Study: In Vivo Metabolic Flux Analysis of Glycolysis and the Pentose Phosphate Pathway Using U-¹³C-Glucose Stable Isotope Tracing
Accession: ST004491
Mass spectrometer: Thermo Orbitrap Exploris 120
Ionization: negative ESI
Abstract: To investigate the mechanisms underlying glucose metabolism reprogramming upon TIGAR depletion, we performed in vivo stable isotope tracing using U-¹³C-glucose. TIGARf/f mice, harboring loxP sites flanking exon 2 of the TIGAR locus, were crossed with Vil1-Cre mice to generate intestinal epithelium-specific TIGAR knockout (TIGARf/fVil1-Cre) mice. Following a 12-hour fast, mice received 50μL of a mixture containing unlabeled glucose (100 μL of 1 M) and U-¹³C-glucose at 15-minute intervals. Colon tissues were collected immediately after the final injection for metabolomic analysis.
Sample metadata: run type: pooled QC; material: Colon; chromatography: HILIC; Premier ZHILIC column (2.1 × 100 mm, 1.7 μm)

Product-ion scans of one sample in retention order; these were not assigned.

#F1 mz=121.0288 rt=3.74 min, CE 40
121.0278;100.0 94.0243;55.2 94.0177;46.2 93.0211;42.7 65.0146;22.6

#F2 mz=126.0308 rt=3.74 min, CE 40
126.0310;100.0

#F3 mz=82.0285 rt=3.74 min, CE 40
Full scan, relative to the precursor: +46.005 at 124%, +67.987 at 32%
82.0285;100.0 80.0579;13.3 79.8973;15.1 76.9863;13.1

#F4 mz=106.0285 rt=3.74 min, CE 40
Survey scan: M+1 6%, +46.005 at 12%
106.0288;100.0 66.6408;22.0 64.1082;21.2

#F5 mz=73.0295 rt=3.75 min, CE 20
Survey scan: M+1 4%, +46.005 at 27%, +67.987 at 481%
59.2299;100.0

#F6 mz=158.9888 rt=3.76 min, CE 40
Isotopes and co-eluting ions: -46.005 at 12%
61.0181;6.3 59.0139;100.0

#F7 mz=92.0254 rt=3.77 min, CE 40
92.0258;100.0 66.0099;42.1 65.0145;26.8 52.9897;11.6

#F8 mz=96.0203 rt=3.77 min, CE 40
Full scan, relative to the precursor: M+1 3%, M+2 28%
96.0203;100.0

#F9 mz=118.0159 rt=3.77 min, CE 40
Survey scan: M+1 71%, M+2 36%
118.0159;100.0 90.0098;34.8 76.0588;4.1 74.0251;4.9 66.0098;8.5

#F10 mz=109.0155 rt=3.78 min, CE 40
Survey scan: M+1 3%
109.0157;100.0 79.2294;4.5 66.6433;5.1 66.5941;4.3 66.0103;5.9

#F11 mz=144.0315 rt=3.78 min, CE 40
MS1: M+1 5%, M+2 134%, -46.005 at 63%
144.0318;100.0 139.2796;3.9 128.2994;4.4 117.0210;14.3 104.1872;4.2
52.3977;4.0 50.7356;4.8

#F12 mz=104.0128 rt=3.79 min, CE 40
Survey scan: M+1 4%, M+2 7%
104.0130;100.0 103.9215;6.3

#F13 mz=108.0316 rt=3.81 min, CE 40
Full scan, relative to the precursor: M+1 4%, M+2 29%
108.0315;100.0 105.0269;17.4 66.0098;88.1

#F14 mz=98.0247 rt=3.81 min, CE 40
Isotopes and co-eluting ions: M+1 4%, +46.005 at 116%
98.0250;100.0 50.2542;14.6

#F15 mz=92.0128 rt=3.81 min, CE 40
66.0100;100.0 65.0146;84.7

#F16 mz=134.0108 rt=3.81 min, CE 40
134.0112;100.0 107.0364;95.8 107.0235;32.6 92.0255;27.7 66.0098;65.8

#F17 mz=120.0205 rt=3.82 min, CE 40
93.0206;100.0 77.9698;2.2 66.0097;12.7 65.0144;2.1

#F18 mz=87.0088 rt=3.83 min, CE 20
87.0091;100.0 60.4814;15.1

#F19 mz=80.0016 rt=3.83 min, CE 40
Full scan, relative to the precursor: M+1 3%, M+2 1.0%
80.0016;100.0 54.5676;2.4

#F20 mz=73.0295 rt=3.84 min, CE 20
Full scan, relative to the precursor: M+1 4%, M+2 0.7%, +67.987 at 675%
67.9559;100.0 62.8654;86.1 57.3116;92.1

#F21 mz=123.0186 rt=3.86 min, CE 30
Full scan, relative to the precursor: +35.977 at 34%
114.6096;26.4 113.1360;21.8 79.9575;100.0 72.5263;21.7 56.4148;25.8

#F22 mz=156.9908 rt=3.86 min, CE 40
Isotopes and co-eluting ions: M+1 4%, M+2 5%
59.0138;100.0

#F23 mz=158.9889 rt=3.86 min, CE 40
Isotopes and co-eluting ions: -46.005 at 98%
155.1172;1.2 146.1063;1.2 141.0672;4.7 132.0318;1.6 117.0675;3.6
116.9287;21.8 114.9494;8.5 99.9261;3.9 84.0455;2.2 72.0362;1.2
61.0183;5.1 59.0139;100.0 58.0301;5.0 52.0257;1.5

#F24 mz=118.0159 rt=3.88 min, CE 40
118.0160;100.0 90.0098;30.5 74.0248;16.7 73.0161;3.5 66.0097;5.5

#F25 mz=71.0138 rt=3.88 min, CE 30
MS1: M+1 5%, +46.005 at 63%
71.0139;100.0 63.4002;7.0

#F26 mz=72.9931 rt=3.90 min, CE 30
73.0296;100.0 72.9933;9.6

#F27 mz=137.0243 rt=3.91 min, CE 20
137.0241;10.7 93.0457;100.0

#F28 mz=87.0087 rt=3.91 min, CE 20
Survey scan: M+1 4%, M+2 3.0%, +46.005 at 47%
87.0091;100.0 79.7090;7.9 71.3383;6.8 70.4220;6.4 50.4748;7.3

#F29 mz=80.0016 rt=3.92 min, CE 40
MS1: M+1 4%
80.0017;100.0 66.1612;2.2 64.8078;2.3 60.9261;2.8 52.7317;2.4

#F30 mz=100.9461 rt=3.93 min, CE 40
100.9461;100.0 73.0296;12.0 65.9880;5.2 65.9650;5.8 65.9141;5.1
59.0139;6.0 57.0350;6.9 55.0190;10.4
